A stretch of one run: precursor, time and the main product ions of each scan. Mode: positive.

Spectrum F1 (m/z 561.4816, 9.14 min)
         m/z       I(rel)
      87.044           43
      89.053           48
      93.070           29
      95.084           56
      98.984           30
     117.092           30
     125.135           33
     177.115           36
     199.171           65
     208.053           34
     227.202         1000
     228.203          291
     239.172           35
     262.213           33
     279.209           30
     281.298           76
     282.282          631
     299.305           57
     309.121           30
     309.330           92
     310.310          403
     311.314           83
     327.342          107
     367.360          105
     403.319           49
     463.356           41
     515.304           41
     559.384          222

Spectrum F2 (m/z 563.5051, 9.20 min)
         m/z       I(rel)
      93.073           40
      99.084           57
     171.144          134
     194.127           52
     227.200          199
     228.204          145
     233.170           37
     255.228           68
     256.235           57
     256.279           38
     281.293           84
     282.121           42
     282.232           86
     282.281         1000
     283.263          134
     284.268           43
     298.320           40
     299.306          110
     309.331          131
     310.310          533
     311.313          227
     327.335          167
     547.551           51
     560.391           89
     560.525           48
     561.323          259
     561.396           79
     561.495          161

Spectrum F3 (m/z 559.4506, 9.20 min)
         m/z       I(rel)
      84.085           39
      87.043           42
     124.091           38
     127.074           47
     145.105           38
     151.113           54
     151.146           45
     171.137          239
     199.169          130
     227.201         1000
     228.209          189
     229.212           38
     255.232          120
     261.165           62
     263.242           43
     275.237           38
     279.234           78
     283.264          235
     284.267          162
     304.265           36
     378.431           43
     516.321           47
     525.474           59
     543.485           51
     556.547           91
     557.262           38
     557.391           65
     559.458           53

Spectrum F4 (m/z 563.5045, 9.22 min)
         m/z       I(rel)
      97.946           44
     107.086           76
     111.118           42
     126.092           40
     151.110          106
     245.225           43
     263.239          112
     279.199           48
     279.228          205
     281.297          139
     282.279          756
     283.274          115
     284.265           94
     289.251           42
     299.307          222
     309.324          254
     310.311         1000
     311.314          242
     327.337          201
     328.360           58
     423.264           44
     517.805           48
     547.553           42
     560.382          167
     561.326          331
     561.385           80
     561.489          275
     563.507           63

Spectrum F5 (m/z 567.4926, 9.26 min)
         m/z       I(rel)
     121.102           46
     137.131           41
     147.114           41
     173.139           43
     199.130           51
     249.131           40
     259.178           77
     265.253          108
     269.243           43
     281.293          117
     282.282          864
     283.207           47
     283.281          304
     284.293           88
     299.309          154
     301.324           54
     309.322           91
     310.309         1000
     311.313          178
     312.318           53
     327.339          167
     328.359           50
     401.387           44
     441.769           43
     534.504           50
     564.393           66
     565.449           67
     565.568          489

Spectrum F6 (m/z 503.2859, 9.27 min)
         m/z       I(rel)
      97.098          608
     151.095          392
     161.098          471
     179.149          353
     182.102          392
     214.163          667
     262.268          432
     265.253          392
     289.250          471
     293.227          451
     399.244          353
     457.251          432
     466.723          647
     483.773          353
     486.405          569
     487.466          314
     501.312         1000
     501.371          961

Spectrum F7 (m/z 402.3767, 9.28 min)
         m/z       I(rel)
     138.126          162
     152.112           82
     154.118          108
     159.182          102
     166.123          239
     167.125           80
     247.201           85
     294.272           62
     304.270           85
     331.185           65
     344.330           71
     400.297           54
     400.365           57
     402.374         1000

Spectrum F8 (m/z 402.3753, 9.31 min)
         m/z       I(rel)
      85.106           51
     138.127           57
     154.123          263
     155.124           31
     166.124          537
     167.108           40
     167.128           45
     177.987           42
     192.135           31
     193.142           42
     237.971           46
     276.241           39
     277.234           48
     278.076           31
     290.248           28
     290.282           28
     304.261           34
     311.300           39
     327.202           28
     332.296           28
     362.762           27
     397.773           31
     400.206           39
     400.264           76
     400.310           31
     400.362           34
     402.375         1000

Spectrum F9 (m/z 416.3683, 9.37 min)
         m/z       I(rel)
      85.066           75
      98.102           60
     119.081           84
     135.083          291
     137.131           93
     143.090          129
     147.119           57
     150.070          192
     151.075          674
     152.084          108
     157.104          117
     159.113           63
     161.048           84
     164.078           78
     165.091           87
     177.088          153
     189.127          132
     191.110          305
     401.345           63
     414.280          141
     414.382           60
     416.364         1000

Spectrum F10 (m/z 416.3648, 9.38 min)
         m/z       I(rel)
      81.075           35
      83.087           25
      91.052           27
      95.088           33
     119.088           36
     133.093           27
     135.081          114
     137.095           22
     139.150           24
     141.162           23
     149.096           40
     150.068          134
     151.076         1000
     152.079          133
     159.121           39
     164.079           37
     175.077           23
     177.091          121
     191.108          341
     192.111           31
     233.154           23
     277.280           35
     359.301           40
     387.327           36
     397.344           48
     414.341           22
     414.383           82
     416.363          845

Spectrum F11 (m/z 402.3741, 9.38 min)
         m/z       I(rel)
      81.071           31
      95.084           28
      97.101           30
     109.098           40
     121.100           66
     124.089           33
     133.103           32
     134.095           26
     135.112           31
     137.095           33
     138.106           38
     151.134           30
     161.134           83
     175.150          109
     184.076           49
     191.181           46
     199.148           28
     207.211           27
     225.150           37
     306.674           37
     343.331           38
     355.334           59
     370.351           27
     384.382           32
     399.305           42
     400.221           31
     400.313           40
     402.371         1000

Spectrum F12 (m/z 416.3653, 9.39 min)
         m/z       I(rel)
      83.084           10
      97.104           12
     106.074           12
     111.116           13
     119.086           11
     123.082           41
     135.084           16
     137.063           11
     150.069          111
     151.075          674
     152.081           76
     161.061           15
     163.112           10
     164.081           12
     165.092           35
     175.111           11
     176.080           11
     177.090          101
     178.095           18
     189.127           10
     191.106          177
     192.113           28
     203.076           10
     205.121           54
     219.134           12
     289.217           12
     373.315           18
     416.365         1000

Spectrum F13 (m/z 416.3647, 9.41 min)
         m/z       I(rel)
     111.117           12
     113.877            7
     122.069           17
     123.080            9
     135.081           15
     137.066           11
     149.095            9
     150.068           84
     151.075          667
     152.079           81
     153.084           14
     162.068            8
     163.074            8
     163.113           13
     164.085           22
     165.092           12
     176.089            7
     177.091           68
     191.107          155
     192.112           19
     192.248            7
     205.120           37
     206.129           14
     219.139           13
     373.310           16
     398.346            7
     414.395           10
     416.366         1000

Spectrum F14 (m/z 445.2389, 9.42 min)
         m/z       I(rel)
      83.086           64
     187.035           70
     203.107           85
     239.065          102
     256.156           61
     285.254           58
     341.191           67
     360.026           52
     371.202           61
     371.227           50
     399.190           79
     427.290           52
     442.273           93
     443.273           61
     443.332          411
     445.237         1000

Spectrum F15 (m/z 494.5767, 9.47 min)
         m/z       I(rel)
      87.043         1000
      89.061          548
      97.096          387
      98.986          758
     100.989          387
     115.082          581
     127.142          452
     136.060          452
     168.092          645
     174.131          694
     221.154          403
     261.258          435
     267.168          452
     284.812          387
     298.311          452
     312.329          548
     336.809          371
     415.219          387
     432.428          516
     435.264          371
     435.359          742
     449.349          387
     477.410          435
     491.391          371
     491.532          516
     492.294          484
     492.402          419
     492.507          742

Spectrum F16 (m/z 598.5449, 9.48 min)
         m/z       I(rel)
      83.089           74
      87.042          214
      89.046           71
      89.059           71
     117.093          236
     118.097          121
     124.124           93
     137.094           71
     145.092           93
     177.113          154
     218.072           77
     224.175           96
     253.248          247
     263.236          135
     264.282           93
     279.235           77
     299.260         1000
     300.262          187
     311.196           99
     312.313           82
     313.272          151
     319.223           91
     321.238          181
     327.341           74
     356.291          118
     430.395           77
     470.356           96
     579.484          110

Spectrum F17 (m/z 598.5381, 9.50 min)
         m/z       I(rel)
      87.046          118
     105.071           51
     142.129           80
     145.085           89
     163.076           51
     163.143           56
     175.135           58
     177.166          127
     182.161           54
     198.990           60
     209.158           64
     228.207           56
     235.141           51
     235.246           93
     240.159           67
     253.251           82
     263.247          152
     265.250           80
     279.241           67
     299.259         1000
     300.263          365
     321.243          200
     339.296           65
     444.397           73
     504.128           54
     547.506           62
     595.359           64
     595.398           78

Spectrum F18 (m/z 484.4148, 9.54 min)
         m/z       I(rel)
      87.046          140
     121.101           97
     161.135           65
     178.121           81
     203.129           88
     205.123          136
     218.119           71
     219.126          393
     228.236          101
     256.264           97
     257.258           58
     282.275           58
     301.818           81
     338.209          107
     369.288           65
     387.325           71
     422.393           84
     465.368          120
     466.391           81
     481.258          117
     481.450          123
     481.525          331
     481.580           78
     482.265          101
     482.431          244
     482.466          114
     482.540          140
     484.414         1000

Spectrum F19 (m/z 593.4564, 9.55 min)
         m/z       I(rel)
     141.164           83
     148.120           68
     175.111           81
     189.125           81
     194.123           59
     201.090          115
     217.124           95
     218.165          115
     229.158           71
     233.004           78
     271.159           61
     295.210           76
     308.308           56
     309.334          117
     310.303          176
     310.341          108
     313.216         1000
     314.221          169
     315.222           56
     327.350           78
     329.227           81
     355.073           66
     359.296           56
     523.394           83
     555.441           86
     591.367          154
     591.464           64
     593.456           93

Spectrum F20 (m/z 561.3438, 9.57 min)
         m/z       I(rel)
      98.915           74
     112.120          108
     124.089           74
     133.104           81
     140.040           59
     161.138           56
     233.226           74
     242.151           78
     250.259           64
     262.253          103
     282.232           88
     282.281          299
     296.270           56
     299.311           59
     309.321           83
     310.307          284
     339.190           51
     515.324          184
     516.315          137
     544.472           76
     544.514          164
     545.470           71
     546.395           51
     558.135           83
     559.385         1000
     559.434          103
     559.476           91
     559.534          110

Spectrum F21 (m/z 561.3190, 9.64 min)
         m/z       I(rel)
      95.086          205
     107.951           89
     109.097           95
     119.084           61
     124.083           71
     135.111           89
     187.149           83
     240.238          107
     260.986           67
     262.257           71
     275.276           67
     282.276          147
     283.270          110
     310.308          251
     326.863          107
     402.401          104
     457.273           89
     469.307           67
     514.432           89
     515.296          117
     516.348           83
     518.324           71
     545.503           64
     546.526          132
     558.448          110
     559.378         1000
     559.465           67
     559.513          141

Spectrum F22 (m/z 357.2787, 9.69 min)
         m/z       I(rel)
      91.055          104
     109.096          104
     110.104           76
     123.115           57
     131.084           79
     159.120           82
     163.150          135
     183.117          116
     187.149           66
     191.179           50
     195.142          132
     203.140           85
     221.149           76
     225.161          104
     227.183           50
     240.185          148
     247.166           72
     261.186          164
     275.181          101
     311.174           91
     355.248           79
     355.282          211
     357.276         1000

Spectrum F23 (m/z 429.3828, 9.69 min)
         m/z       I(rel)
     137.102           76
     147.081           52
     149.098           76
     160.049           85
     165.089           70
     167.069           67
     175.108          152
     178.965          119
     194.998           73
     200.113           79
     205.112           49
     206.094           67
     206.122           67
     207.137           55
     219.144           79
     271.217           85
     275.198           61
     289.288           88
     317.241           85
     327.201           64
     359.216           94
     367.195          116
     401.337           73
     426.460           55
     427.003           98
     427.305         1000
     427.388          113

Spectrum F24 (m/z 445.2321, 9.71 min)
         m/z       I(rel)
     121.100          206
     149.046          252
     150.041          224
     186.129          224
     193.109          243
     217.122          196
     283.156          439
     323.262          224
     341.199          187
     342.197          196
     399.240          159
     400.248          215
     443.295          486
     443.336         1000
     443.484          308

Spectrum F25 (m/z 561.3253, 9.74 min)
         m/z       I(rel)
     100.083           88
     117.097           81
     123.115           63
     124.089           81
     211.097           63
     227.206           56
     227.877           76
     282.239           76
     282.280           81
     302.259           71
     307.317           53
     309.297           83
     310.310          106
     415.227           76
     444.268           71
     496.415           66
     515.317          159
     554.448           40
     558.487           66
     559.305          126
     559.375         1000
     559.513           68
     559.559           58
     561.327          937

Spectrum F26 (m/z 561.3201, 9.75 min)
         m/z       I(rel)
      87.041           82
     111.108           68
     135.114           61
     169.086           73
     199.087           53
     244.169           56
     262.248           80
     278.189           41
     280.116           70
     281.295           46
     282.275           65
     299.315           41
     310.309          109
     318.281           77
     390.163           80
     404.313           87
     416.182           51
     457.282           41
     465.392           63
     469.314           39
     471.284           39
     494.496           94
     515.317           99
     547.339           44
     559.318           92
     559.381         1000
     559.534          143

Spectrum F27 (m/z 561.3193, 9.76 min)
         m/z       I(rel)
     133.099           47
     181.124           65
     282.282          214
     291.239           52
     299.253           90
     303.231           70
     303.267           60
     304.288           62
     310.314          140
     311.312           65
     317.309           77
     413.017           90
     469.317           50
     473.282           72
     505.008           82
     516.325           42
     527.498           55
     542.465           50
     543.467           50
     544.474           47
     558.446           65
     559.336           77
     559.381          925
     559.466           85
     559.518          396
     561.325         1000

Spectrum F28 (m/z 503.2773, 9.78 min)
         m/z       I(rel)
     120.081           61
     123.008           48
     146.084           69
     170.095           61
     233.943           64
     272.252           43
     278.281           64
     305.285           66
     347.178           59
     357.227           64
     399.234           81
     415.208           46
     457.274          311
     458.287           51
     459.282           43
     465.066           53
     482.831           59
     490.460           71
     500.333           48
     500.437           66
     501.293           89
     501.340          125
     501.363          158
     501.448           46
     503.283         1000

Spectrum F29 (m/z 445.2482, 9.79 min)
         m/z       I(rel)
     137.134          437
     140.050          297
     208.105          133
     341.189          333
     363.314          185
     371.219          141
     383.124          148
     399.234          637
     399.351          126
     400.229          326
     429.421          119
     443.255          185
     443.292          860
     443.341         1000

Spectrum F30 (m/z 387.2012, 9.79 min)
         m/z       I(rel)
     133.084          194
     175.091           56
     187.155           72
     321.133           64
     339.344           56
     341.206           87
     385.260          338
     387.197         1000

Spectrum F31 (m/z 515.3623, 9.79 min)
         m/z       I(rel)
      98.984           57
     131.083           55
     169.033           87
     201.224           37
     239.090           62
     255.154           41
     267.168           48
     284.301           62
     295.171           87
     329.293           51
     350.182           39
     397.133           46
     449.405           55
     499.362           83
     512.249           51
     512.424           37
     512.507           46
     513.330          106
     513.384           69
     513.504           80
     515.355         1000

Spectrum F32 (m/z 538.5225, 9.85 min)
         m/z       I(rel)
      81.068           46
      93.061           64
     121.103           52
     129.089           64
     183.120           56
     252.262          135
     254.241           46
     256.260           98
     257.268           46
     264.270         1000
     265.240           44
     265.274          137
     267.156           46
     282.283          222
     283.278          106
     299.249           54
     310.331           50
     315.187           46
     465.335           48
     502.494           75
     520.516          445
     521.517          256
     535.309           52
     535.509           87
     536.339           65
     536.433           44
     536.484           69
     536.604           83

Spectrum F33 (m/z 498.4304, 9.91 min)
         m/z       I(rel)
      90.976           66
      97.102           73
     143.082           71
     149.131           54
     163.146           71
     178.151           56
     189.074           51
     189.113           51
     191.095           71
     199.162           63
     232.136           95
     233.137           66
     234.768           54
     271.269          102
     335.218           78
     335.256           61
     395.816           80
     399.233           63
     429.377           51
     441.392           58
     457.325           49
     473.000           49
     495.457           95
     495.567          243
     496.255           75
     496.329           88
     496.587           51
     498.427         1000

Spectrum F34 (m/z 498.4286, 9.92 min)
         m/z       I(rel)
     135.080           58
     173.132           78
     188.075           53
     190.082          121
     191.088           61
     203.128           58
     222.123           51
     232.136          209
     233.137          153
     291.267           66
     307.831           75
     344.237           51
     353.234           56
     437.215           58
     443.801           44
     457.274          107
     475.381           39
     495.288           44
     495.564          126
     496.401           73
     496.584          131
     498.426         1000

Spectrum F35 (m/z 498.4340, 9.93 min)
         m/z       I(rel)
      84.049           85
      87.057           56
      88.075           58
     115.114           49
     119.086           53
     154.160           68
     190.086           43
     191.112           62
     232.135           85
     233.147           94
     234.151           49
     436.378           36
     457.272           58
     457.356           83
     461.077           41
     467.359           36
     482.450           60
     485.472           53
     495.296           45
     495.467           53
     495.558          115
     496.246           34
     496.569           38
     498.431         1000

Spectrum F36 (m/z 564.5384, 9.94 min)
         m/z       I(rel)
     111.115          185
     135.116          151
     179.181          288
     227.198          175
     247.184          134
     247.251          110
     264.268          332
     265.249          456
     267.272          209
     281.301          110
     282.281          500
     283.261          353
     284.298          171
     285.279          195
     286.282          116
     303.296          158
     310.309          589
     515.318          298
     528.515          113
     531.515          178
     532.535          116
     546.518          120
     546.542          140
     547.523          144
     548.531          113
     561.332         1000
     561.521          134
     562.331          575

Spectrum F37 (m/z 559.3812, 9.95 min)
         m/z       I(rel)
      83.082          127
     204.134          153
     275.281           81
     313.212           85
     349.264           97
     357.191           93
     458.280          119
     483.289           89
     489.432          102
     507.844          136
     509.059           85
     515.322          275
     519.005          110
     534.852           93
     556.351          233
     556.418          140
     556.464           97
     557.409          148
     557.448          140
     557.533           68
     559.381         1000

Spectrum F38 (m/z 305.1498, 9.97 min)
         m/z       I(rel)
     161.093          367
     193.101          469
     216.114          571
     303.146         1000
     303.304          673

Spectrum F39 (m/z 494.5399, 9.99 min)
         m/z       I(rel)
      87.043          526
      98.982         1000
     135.090          632
     157.122          553
     203.126          658
     226.218          658
     226.984          684
     242.245          658
     283.819          763
     309.300          526
     325.064          500
     325.164          658
     338.119          605
     347.221          658
     408.786          421
     433.830          632
     435.236          447
     487.249          737
     491.550          684

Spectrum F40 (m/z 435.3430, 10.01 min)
         m/z       I(rel)
      98.984         1000
     116.994          131
     139.109           33
     146.982           27
     177.165           33
     196.068           24
     219.182           37
     267.067           29
     267.168           22
     319.183           32

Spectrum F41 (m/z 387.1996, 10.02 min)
         m/z       I(rel)
      87.046           38
     136.115           49
     179.015           53
     233.186           38
     283.267           51
     299.319           42
     318.319           34
     331.184           38
     341.199           36
     342.190           40
     359.877           57
     363.972           44
     371.213           82
     379.974           36
     380.843           36
     384.103           80
     385.259          110
     387.201         1000

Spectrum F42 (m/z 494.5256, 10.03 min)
         m/z       I(rel)
      89.059          432
      99.131          210
     102.093          321
     123.118          371
     153.000          346
     224.891          284
     226.899          309
     233.151          272
     244.254          247
     270.285          346
     282.826          346
     329.292          235
     347.124          198
     369.109          296
     370.265          247
     407.156          222
     451.007         1000
     477.754          383
     479.201          296
     492.427          469
     492.975          296

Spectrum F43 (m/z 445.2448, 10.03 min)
         m/z       I(rel)
      84.048           43
     123.083           55
     179.183           61
     220.961           40
     240.165           43
     254.960           53
     383.198           53
     399.218           77
     399.253           93
     443.305          233
     445.241         1000

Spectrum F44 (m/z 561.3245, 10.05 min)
         m/z       I(rel)
     124.089           78
     181.952           40
     226.166           36
     231.832           47
     250.160           31
     264.275           55
     272.163           38
     281.297           55
     282.276           52
     284.098           40
     299.255           47
     309.322           33
     351.183           45
     391.155           55
     451.795           57
     471.322           40
     513.324           36
     515.324           81
     516.099           45
     517.319           36
     521.021           36
     533.329           69
     546.514           38
     558.512           33
     559.094           45
     559.385          712
     559.522          183
     561.324         1000

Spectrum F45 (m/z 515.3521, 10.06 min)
         m/z       I(rel)
      98.985           68
     274.799           40
     334.087           51
     348.927           44
     444.105           44
     448.386           44
     457.317           35
     470.372           57
     474.375           46
     479.321           55
     496.411           35
     510.984           42
     512.277           57
     512.423           68
     512.493           40
     512.523           55
     513.428          106
     513.524           66
     515.357         1000

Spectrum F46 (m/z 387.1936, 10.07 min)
         m/z       I(rel)
     229.189           50
     283.153          106
     340.352           50
     341.190          162
     343.201           43
     371.229          104
     384.303           52
     385.255          335
     385.293           74
     385.391           56
     387.197         1000

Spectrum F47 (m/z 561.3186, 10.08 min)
         m/z       I(rel)
      84.046           47
      99.116           53
     165.096           64
     209.155           53
     248.243           35
     284.245           62
     310.311           51
     327.337           41
     339.007           35
     369.295           35
     445.343           43
     461.253           39
     469.145           37
     515.323          100
     516.316           64
     516.539           59
     521.407           51
     527.800           53
     531.313           47
     533.318           45
     542.563           66
     557.288           72
     558.327           41
     559.385         1000
     559.461           39
     559.522          195
     559.603           45
     561.323          770

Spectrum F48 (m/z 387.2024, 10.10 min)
         m/z       I(rel)
     133.086          149
     136.112           72
     287.148           54
     297.212           54
     319.967           54
     338.340           77
     341.191           41
     342.198           97
     370.346           41
     371.236           56
     385.248          295
     385.300          205
     387.198         1000

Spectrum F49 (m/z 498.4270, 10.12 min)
         m/z       I(rel)
      87.046          112
     117.065           32
     217.113           44
     218.118           42
     232.133          169
     233.138           76
     271.116           36
     331.842           38
     369.127           58
     396.435           70
     407.242           34
     453.306           58
     455.057           34
     457.348          159
     491.783           36
     495.290           80
     495.468           32
     495.571          265
     496.562          130
     498.429         1000

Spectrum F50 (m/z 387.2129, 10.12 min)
         m/z       I(rel)
     124.088          172
     154.123          190
     168.073          167
     176.027          115
     338.000          115
     339.206          126
     341.168          167
     341.193          253
     342.184          103
     385.255         1000
     385.298          385

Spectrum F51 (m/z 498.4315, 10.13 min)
         m/z       I(rel)
      87.041           56
      98.987           49
     159.088           39
     202.155           43
     204.107           49
     205.119           50
     232.136          194
     233.141          206
     234.143           49
     258.251           60
     268.299           32
     280.004           50
     292.099           64
     294.825           47
     345.814           36
     377.185           37
     439.235           41
     457.345           56
     479.363           36
     482.422           64
     494.581           47
     495.244           43
     495.285           37
     495.578          144
     496.322           95
     496.397           67
     496.576           93
     498.431         1000

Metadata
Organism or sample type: Homo sapiens
Acquired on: maXis impact HD
Preparation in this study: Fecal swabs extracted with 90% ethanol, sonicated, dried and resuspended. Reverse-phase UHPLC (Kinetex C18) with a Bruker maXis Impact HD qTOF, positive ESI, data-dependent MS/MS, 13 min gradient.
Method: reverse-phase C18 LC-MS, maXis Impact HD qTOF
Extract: 90% ethanol-water
Material: stool (fecal swab)
Study: American Gut Phase 1 - Metabolomics
